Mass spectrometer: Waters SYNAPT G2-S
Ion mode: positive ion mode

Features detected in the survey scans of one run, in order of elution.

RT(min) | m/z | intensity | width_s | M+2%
19.60 | 268.299 | 4.1e2 | 7 | -
19.70 | 610.183 | 4.7e2 | 9 | -
19.72 | 159.008 | 1.8e3 | 102 | -
19.73 | 760.216 | 4.3e2 | 4 | -
19.77 | 685.202 | 5.0e2 | 33 | -
19.80 | 760.221 | 4.9e2 | 20 | -
19.92 | 759.229 | 5.1e2 | 13 | -
19.92 | 172.944 | 4.2e2 | 5 | -
19.93 | 362.366 | 5.6e2 | 17 | -
19.97 | 158.013 | 1.0e3 | 20 | -
19.98 | 496.955 | 7.6e2 | 14 | -
19.98 | 144.031 | 4.2e2 | 21 | -
20.04 | 515.537 | 6.3e2 | 28 | -
20.07 | 459.475 | 4.2e2 | 17 | -
20.09 | 436.943 | 6.9e2 | 20 | -
20.10 | 180.979 | 4.3e2 | 9 | -
20.24 | 684.200 | 9.8e2 | 69 | -
20.24 | 710.205 | 5.1e2 | 46 | -
20.25 | 686.201 | 5.2e2 | 41 | -
20.34 | 398.978 | 6.1e2 | 13 | -
20.42 | 257.965 | 7.0e2 | 11 | -
20.42 | 208.169 | 5.6e2 | 36 | -
20.42 | 685.196 | 5.1e2 | 8 | -
20.45 | 760.217 | 5.5e2 | 37 | -
20.45 | 436.944 | 4.1e2 | 7 | -
20.47 | 496.955 | 6.2e2 | 17 | -
20.50 | 833.242 | 4.2e2 | 10 | -
20.68 | 760.220 | 5.2e2 | 9 | 38
20.69 | 758.222 | 8.4e2 | 7 | -
20.76 | 759.220 | 5.7e2 | 36 | -
20.76 | 751.231 | 4.2e2 | 27 | -
20.77 | 610.182 | 4.4e2 | 58 | -
20.81 | 760.214 | 6.3e2 | 42 | -
20.84 | 126.022 | 4.2e2 | 43 | -
20.86 | 710.201 | 5.7e2 | 10 | -
20.93 | 710.210 | 4.2e2 | 12 | -
21.04 | 833.236 | 6.0e2 | 12 | 44
21.04 | 487.504 | 4.6e2 | 47 | -
21.09 | 158.012 | 7.6e2 | 113 | -
21.09 | 686.199 | 5.8e2 | 45 | -
21.13 | 111.093 | 4.2e2 | 4 | -
21.26 | 710.203 | 6.0e2 | 12 | -
21.33 | 832.246 | 4.1e2 | 13 | -
21.43 | 125.025 | 6.1e2 | 15 | -
21.53 | 685.201 | 7.3e2 | 88 | -
21.53 | 751.231 | 5.1e2 | 10 | -
21.61 | 208.169 | 7.2e2 | 24 | -
21.63 | 420.969 | 4.9e2 | 7 | -
21.73 | 685.201 | 6.5e2 | 45 | -
21.75 | 710.211 | 4.8e2 | 7 | -
21.77 | 758.218 | 1.1e3 | 100 | -
21.90 | 124.087 | 6.6e2 | 46 | -
21.95 | 610.183 | 4.1e2 | 36 | 35
21.97 | 759.226 | 5.0e2 | 10 | -
22.07 | 760.218 | 6.2e2 | 40 | -
22.08 | 759.220 | 6.3e2 | 24 | -
22.08 | 257.964 | 5.0e2 | 5 | -
22.10 | 833.245 | 4.2e2 | 11 | -
22.15 | 362.368 | 6.7e2 | 74 | -
22.17 | 194.154 | 4.5e2 | 21 | -
22.20 | 751.232 | 7.1e2 | 8 | -
22.24 | 486.501 | 9.5e2 | 138 | -
22.33 | 686.197 | 7.5e2 | 44 | -
22.39 | 834.231 | 4.3e2 | 8 | -
22.39 | 550.625 | 4.2e2 | 44 | -
22.42 | 759.213 | 5.4e2 | 9 | -
22.44 | 459.473 | 5.2e2 | 68 | -
22.51 | 684.196 | 9.7e2 | 25 | -
22.57 | 751.233 | 5.5e2 | 7 | -
22.67 | 760.214 | 4.8e2 | 29 | -
22.72 | 279.093 | 1.1e3 | 34 | -
22.72 | 362.371 | 4.1e2 | 7 | -
22.79 | 751.228 | 4.8e2 | 22 | -
22.83 | 759.214 | 6.3e2 | 10 | -
22.83 | 143.031 | 5.5e2 | 33 | -
22.97 | 515.540 | 5.6e2 | 6 | -
23.03 | 832.236 | 6.4e2 | 110 | -
23.11 | 759.220 | 7.8e2 | 62 | -
23.16 | 214.954 | 4.5e2 | 56 | -
23.17 | 487.504 | 4.4e2 | 10 | -
23.19 | 124.087 | 5.7e2 | 64 | -
23.19 | 833.237 | 4.7e2 | 35 | -
23.21 | 684.196 | 1.0e3 | 6 | -
23.21 | 420.972 | 4.1e2 | 16 | -
23.28 | 104.993 | 4.3e2 | 9 | -
23.29 | 550.626 | 4.2e2 | 20 | -
23.38 | 515.535 | 6.1e2 | 84 | -
23.41 | 262.981 | 5.0e2 | 27 | -
23.61 | 760.217 | 5.2e2 | 23 | -
23.65 | 800.243 | 4.8e2 | 5 | -
23.78 | 610.182 | 4.9e2 | 17 | -
23.80 | 751.229 | 6.2e2 | 22 | -
23.80 | 262.980 | 4.2e2 | 30 | -
23.81 | 686.192 | 4.4e2 | 13 | -
23.85 | 711.205 | 4.3e2 | 11 | -
24.05 | 684.200 | 9.7e2 | 81 | -
24.15 | 833.237 | 4.3e2 | 65 | -
24.19 | 686.193 | 4.5e2 | 7 | -
24.28 | 610.177 | 4.2e2 | 3 | -
24.35 | 834.240 | 4.2e2 | 5 | -
24.53 | 751.236 | 5.2e2 | 26 | -
24.59 | 214.954 | 4.1e2 | 25 | -
24.62 | 354.284 | 4.1e2 | 20 | -
24.64 | 515.535 | 5.6e2 | 52 | -
24.71 | 832.230 | 5.1e2 | 15 | -
24.75 | 362.370 | 5.3e2 | 8 | -
24.80 | 759.226 | 4.8e2 | 16 | -
24.85 | 610.181 | 4.6e2 | 17 | -
